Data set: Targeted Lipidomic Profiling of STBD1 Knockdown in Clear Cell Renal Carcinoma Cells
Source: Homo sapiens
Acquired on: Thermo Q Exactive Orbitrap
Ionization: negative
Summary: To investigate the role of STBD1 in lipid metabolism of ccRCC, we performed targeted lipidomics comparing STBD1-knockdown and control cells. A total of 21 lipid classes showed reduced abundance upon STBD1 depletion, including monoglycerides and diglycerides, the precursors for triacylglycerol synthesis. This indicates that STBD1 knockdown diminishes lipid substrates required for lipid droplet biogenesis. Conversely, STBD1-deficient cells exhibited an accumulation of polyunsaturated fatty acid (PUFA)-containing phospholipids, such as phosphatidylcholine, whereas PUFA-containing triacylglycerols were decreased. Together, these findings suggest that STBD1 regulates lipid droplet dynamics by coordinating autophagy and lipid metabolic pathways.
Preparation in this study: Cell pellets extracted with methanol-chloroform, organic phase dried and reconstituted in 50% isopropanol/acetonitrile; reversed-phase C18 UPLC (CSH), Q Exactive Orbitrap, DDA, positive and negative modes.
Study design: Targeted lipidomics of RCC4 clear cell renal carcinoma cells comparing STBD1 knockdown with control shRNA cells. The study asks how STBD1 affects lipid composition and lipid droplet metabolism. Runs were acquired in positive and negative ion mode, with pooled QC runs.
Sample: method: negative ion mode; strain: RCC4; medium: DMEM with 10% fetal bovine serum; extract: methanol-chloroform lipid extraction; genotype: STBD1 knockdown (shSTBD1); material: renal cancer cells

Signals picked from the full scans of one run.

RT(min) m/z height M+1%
16.76 344.1357 3.4e4 -
16.76 213.1493 2.3e4 -
16.76 229.1080 1.8e4 -
16.79 378.9187 1.2e5 -
16.79 221.0244 6.6e4 -
16.79 675.4977 6.4e4 -
16.79 229.8741 4.5e4 -
16.79 377.2732 4.5e4 -
16.79 338.1977 4.2e4 -
16.79 207.1387 3.2e4 -
16.79 958.8820 3.1e4 -
16.79 230.0490 2.7e4 -
16.79 295.2282 2.6e4 -
16.79 1162.9127 2.1e4 74
16.79 332.9221 1.6e4 -
16.79 283.2282 1.6e4 -
16.79 396.8914 1.5e4 -
16.79 253.1446 1.4e4 -
16.79 405.2680 1.3e4 -
16.79 454.9277 1.3e4 -
16.81 1136.8991 4.5e4 66
16.81 371.9012 4.5e4 -
16.81 275.8797 1.9e4 -
16.81 306.9378 1.9e4 -
16.81 232.9315 1.6e4 -
16.81 226.9658 1.6e4 -
16.81 206.0819 1.3e4 -
16.81 329.2337 1.3e4 -
16.81 327.2544 1.3e4 -
16.81 275.1504 1.3e4 -
16.84 1086.8832 4.9e4 93
16.84 256.9552 4.4e4 -
16.84 373.2235 2.1e4 -
16.84 1112.8990 1.9e4 79
16.84 633.4872 1.2e4 -
16.86 299.2595 2.9e4 -
16.86 241.1808 2.6e4 -
16.86 227.0924 2.0e4 -
16.86 499.3646 1.7e4 43
16.86 289.1296 1.6e4 -
16.86 269.1396 1.4e4 -
16.89 272.2315 1.5e4 -
16.94 339.2332 5.5e4 -
16.94 656.8858 5.5e4 -
16.94 312.2054 4.8e4 -
16.94 782.8320 2.6e4 -
16.94 594.8434 2.0e4 -
16.94 650.8688 1.9e4 -
16.94 562.8243 1.3e4 -
16.97 724.8735 3.2e4 -
16.97 572.8528 2.4e4 -
16.97 283.2645 2.3e4 -
16.97 511.8848 1.6e4 -
16.97 390.8812 1.4e4 -
17.00 774.8007 1.8e4 -
17.00 239.0925 1.3e4 -
17.00 830.7616 1.3e4 -
17.00 673.8757 1.2e4 -
17.03 473.3065 3.2e4 41
17.03 823.7664 2.5e4 47
17.03 648.8543 2.4e4 -
17.03 832.7596 1.5e4 -
17.03 640.8403 1.3e4 -
17.05 919.7109 4.2e4 86
17.08 294.9508 2.9e4 -
17.08 1114.9155 2.7e4 93
17.08 340.2367 1.5e4 -
17.08 287.2230 1.3e4 -
17.08 358.8613 1.2e4 -
17.10 367.2646 6.0e4 -
17.10 299.1867 1.3e4 -
17.13 269.1551 5.4e4 -
17.13 211.0973 2.4e4 -
17.16 325.2177 1.6e5 -
17.16 498.9141 1.4e4 -
17.19 716.8420 1.8e4 -
17.22 431.2598 1.7e4 -
17.24 494.8363 1.5e4 -
17.24 504.8475 1.3e4 -
17.27 772.8029 2.4e4 -
17.27 584.8144 1.3e4 -
17.29 223.8393 1.8e4 -
17.29 840.7902 1.7e4 -
17.32 714.8444 4.8e4 -
17.32 340.9405 1.3e4 -
17.35 257.2124 2.0e4 -
17.35 368.2680 1.7e4 -
17.35 562.1496 1.3e4 -
17.35 987.7914 1.3e4 -
17.40 752.7452 1.6e4 -
17.43 792.8607 1.7e4 -
17.43 298.2472 1.7e4 -
17.43 518.8242 1.3e4 -
17.48 208.0976 1.2e4 -
17.51 326.2211 4.2e4 -
17.59 221.0818 1.6e4 -
17.59 436.8600 1.2e4 -
17.64 343.2495 1.6e4 -
17.70 259.8163 2.9e4 -
17.75 552.1210 2.5e4 -
17.83 251.0925 1.5e4 -
17.83 270.1584 1.5e4 -
17.86 663.8473 1.9e4 -
17.86 1165.9884 1.3e4 -
17.88 554.1178 1.9e4 -
17.91 416.8022 1.7e4 -
17.96 283.1706 6.0e4 -
18.01 586.8113 1.4e4 -
18.01 734.6845 1.3e4 -
18.07 309.1717 1.4e4 -
18.09 255.8223 8.3e4 -
18.12 379.2689 4.9e4 -
18.12 678.7230 1.4e4 -
18.15 516.8269 1.6e4 -
18.20 286.8618 6.8e4 -
18.20 299.2232 1.8e4 -
18.23 233.1030 3.2e4 -
18.28 265.1482 1.8e5 -
18.28 421.2271 1.2e5 23
18.28 212.8493 5.3e4 -
18.28 474.2865 4.4e4 -
18.28 216.7803 3.8e4 -
18.28 214.7829 3.3e4 -
18.28 209.8494 3.3e4 -
18.28 210.8484 3.2e4 -
18.28 206.8505 2.9e4 -
18.28 489.2783 2.2e4 -
18.28 339.2004 1.8e4 -
18.28 212.7855 1.8e4 -
18.28 214.8512 1.7e4 -
18.28 279.1636 1.7e4 -
18.28 350.1259 1.6e4 -
18.28 223.9844 1.5e4 -
18.30 239.7604 1.2e4 -
18.36 257.8193 7.8e4 -
18.36 233.1546 2.2e4 -
18.44 218.8738 1.9e4 -
18.44 359.8764 1.4e4 -
18.49 462.7352 2.0e4 -
18.49 328.7570 1.6e4 -
18.57 497.1061 1.6e4 -
18.59 351.1350 2.6e4 -
18.59 243.7552 1.4e4 -
18.59 253.1446 1.3e4 -
18.62 494.1063 1.5e5 -
18.62 280.8270 2.7e4 -
18.65 496.1031 5.4e4 -
18.65 344.8856 4.8e4 -
18.65 201.8017 3.2e4 -
18.65 457.3176 1.7e4 -
18.65 454.7034 1.3e4 -
18.67 295.8203 3.0e4 -
18.67 474.7607 2.2e4 -
18.67 344.8205 2.0e4 -
18.70 492.1094 1.7e5 -
18.70 356.8463 4.3e4 -
18.70 348.8794 1.7e4 -
18.70 380.2719 1.5e4 -
18.75 346.8824 4.6e4 -
18.75 495.1092 4.2e4 -
18.78 266.8042 3.8e4 -
18.78 336.7888 1.5e4 -
18.78 452.7062 1.4e4 -
18.78 504.8473 1.4e4 -
18.78 323.1069 1.4e4 -
18.81 268.8012 5.6e4 -
18.81 311.1691 1.3e4 -
18.83 598.7098 2.3e4 -
18.83 324.7630 1.3e4 -
18.86 270.7982 4.0e4 -
18.86 303.8521 2.2e4 -
18.86 353.7789 1.3e4 -
18.89 285.2438 1.3e4 -
18.91 276.8329 4.2e4 -
18.91 414.8050 3.2e4 -
18.91 241.7578 1.9e4 -
18.91 326.7600 1.8e4 -
18.91 538.0573 1.3e4 -
18.94 278.8299 5.4e4 -
18.94 333.1357 1.6e4 -
18.96 297.8173 1.5e4 -
18.96 289.8908 1.3e4 -
18.96 359.8759 1.3e4 -
19.02 285.1710 1.5e4 -
19.02 528.7252 1.5e4 -
19.02 352.9097 1.3e4 -
19.02 287.2231 1.3e4 -
19.04 299.1867 1.3e4 -
19.07 530.7223 2.0e4 -
19.12 346.8176 2.6e4 -
19.18 470.7666 2.1e4 -
19.18 1465.9701 1.8e4 -
19.18 297.2074 1.5e4 -
19.18 596.7127 1.2e4 -
19.20 404.7763 1.8e4 -
19.20 310.9059 1.3e4 -
19.23 359.2080 1.5e4 -
19.23 239.1652 1.3e4 -
19.25 464.7319 1.9e4 -
19.25 426.8308 1.7e4 -
